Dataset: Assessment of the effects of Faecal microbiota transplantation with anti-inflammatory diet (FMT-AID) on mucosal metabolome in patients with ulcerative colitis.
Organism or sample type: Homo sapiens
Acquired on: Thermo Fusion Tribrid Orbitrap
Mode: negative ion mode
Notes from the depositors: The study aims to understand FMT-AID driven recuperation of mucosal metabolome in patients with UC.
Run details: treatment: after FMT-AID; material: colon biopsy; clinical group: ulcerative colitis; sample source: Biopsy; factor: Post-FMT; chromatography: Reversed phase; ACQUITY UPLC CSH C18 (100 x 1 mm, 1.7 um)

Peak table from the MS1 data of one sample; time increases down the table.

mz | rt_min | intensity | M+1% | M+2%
194.0528 | 7.02 | 6.7e4 | - | -
194.0779 | 7.02 | 5.0e4 | - | -
201.0767 | 7.02 | 3.3e4 | - | -
334.0206 | 7.02 | 2.7e4 | - | -
220.0615 | 7.02 | 2.0e4 | - | -
204.0300 | 7.02 | 1.8e4 | - | -
306.0606 | 7.02 | 1.5e4 | - | -
300.1356 | 7.02 | 1.3e4 | - | -
394.1622 | 7.05 | 7.2e4 | 19 | -
300.0152 | 7.05 | 6.2e4 | - | -
630.2634 | 7.05 | 3.2e4 | - | -
280.0269 | 7.05 | 2.5e4 | - | -
363.1200 | 7.08 | 8.0e4 | - | -
91.0131 | 7.08 | 4.1e4 | - | -
358.1987 | 7.08 | 3.9e4 | - | -
547.2890 | 7.08 | 2.8e4 | - | -
194.0663 | 7.08 | 2.7e4 | - | -
146.0610 | 7.08 | 2.5e4 | - | -
525.2568 | 7.08 | 2.0e4 | - | -
158.0029 | 7.08 | 1.7e4 | - | -
696.4057 | 7.08 | 1.4e4 | - | -
282.0621 | 7.08 | 1.1e4 | - | -
259.1190 | 7.08 | 1.1e4 | - | -
309.1023 | 7.08 | 1.0e4 | - | -
330.2037 | 7.11 | 1.2e5 | 21 | -
343.0720 | 7.11 | 7.1e4 | - | -
241.1195 | 7.11 | 6.7e4 | - | -
269.1033 | 7.11 | 1.8e4 | - | -
360.0622 | 7.11 | 1.6e4 | - | -
492.1201 | 7.11 | 1.6e4 | - | -
333.0434 | 7.11 | 1.5e4 | - | -
301.1658 | 7.11 | 1.4e4 | - | -
241.0654 | 7.14 | 5.9e4 | - | -
331.1189 | 7.14 | 2.0e4 | - | -
334.1775 | 7.14 | 1.7e4 | - | -
193.0143 | 7.14 | 1.6e4 | - | -
401.2408 | 7.14 | 1.3e4 | - | -
233.0069 | 7.14 | 1.3e4 | - | -
209.0819 | 7.14 | 1.2e4 | - | -
301.0231 | 7.14 | 1.2e4 | - | -
350.1725 | 7.14 | 1.1e4 | - | -
158.0822 | 7.17 | 1.2e5 | - | -
75.0086 | 7.17 | 1.1e5 | - | -
209.0457 | 7.17 | 2.5e4 | - | -
333.1070 | 7.17 | 2.4e4 | - | -
378.1674 | 7.17 | 2.0e4 | - | -
252.0515 | 7.19 | 7.0e4 | - | -
421.1368 | 7.19 | 5.7e4 | 23 | -
331.1765 | 7.19 | 5.5e4 | - | -
353.1584 | 7.19 | 5.2e4 | - | -
321.1476 | 7.19 | 3.2e4 | - | -
348.1666 | 7.19 | 2.8e4 | - | -
375.1311 | 7.19 | 2.4e4 | - | -
174.9514 | 7.19 | 1.1e4 | - | -
458.0776 | 7.22 | 1.2e4 | - | -
329.1033 | 7.25 | 1.2e5 | 20 | -
659.2538 | 7.25 | 3.7e4 | 37 | -
524.1565 | 7.25 | 2.9e4 | - | -
215.0925 | 7.25 | 2.7e4 | - | -
243.1352 | 7.25 | 2.1e4 | - | -
375.1087 | 7.25 | 1.8e4 | - | -
427.2563 | 7.25 | 1.1e4 | - | -
495.2099 | 7.28 | 1.1e5 | 20 | -
460.2416 | 7.28 | 7.3e4 | 26 | -
91.0131 | 7.28 | 4.2e4 | - | -
293.1145 | 7.28 | 3.6e4 | - | -
348.1067 | 7.28 | 3.2e4 | - | -
486.2575 | 7.28 | 1.2e4 | - | -
221.0104 | 7.28 | 1.0e4 | - | -
199.0588 | 7.31 | 8.8e4 | - | -
696.3578 | 7.31 | 4.1e4 | - | -
999.5499 | 7.31 | 2.9e4 | - | -
746.3373 | 7.31 | 2.6e4 | 39 | -
85.0657 | 7.31 | 2.5e4 | - | -
261.0295 | 7.31 | 2.4e4 | - | -
559.2259 | 7.31 | 1.3e4 | - | -
225.1134 | 7.34 | 3.9e4 | - | -
328.2244 | 7.34 | 3.1e4 | - | -
542.7358 | 7.34 | 2.6e4 | - | -
306.0620 | 7.34 | 2.2e4 | - | -
701.3006 | 7.34 | 1.7e4 | - | -
225.0171 | 7.34 | 9.8e3 | - | -
155.0349 | 7.34 | 9.8e3 | - | -
390.1707 | 7.37 | 4.0e4 | - | -
528.2678 | 7.37 | 3.4e4 | - | -
744.3909 | 7.37 | 1.8e4 | - | -
265.0290 | 7.37 | 1.4e4 | - | -
241.0549 | 7.37 | 1.2e4 | - | -
444.2467 | 7.37 | 1.1e4 | - | -
277.1559 | 7.40 | 1.3e5 | 16 | -
391.1989 | 7.40 | 6.5e4 | - | -
203.0926 | 7.40 | 3.2e4 | - | -
371.2302 | 7.40 | 2.7e4 | - | -
357.0730 | 7.40 | 2.4e4 | - | -
395.1350 | 7.40 | 1.6e4 | - | -
275.0199 | 7.40 | 1.6e4 | - | -
690.2781 | 7.40 | 1.4e4 | - | -
364.0677 | 7.40 | 1.0e4 | - | -
401.0628 | 7.43 | 1.1e5 | 21 | -
506.1895 | 7.43 | 4.5e4 | - | -
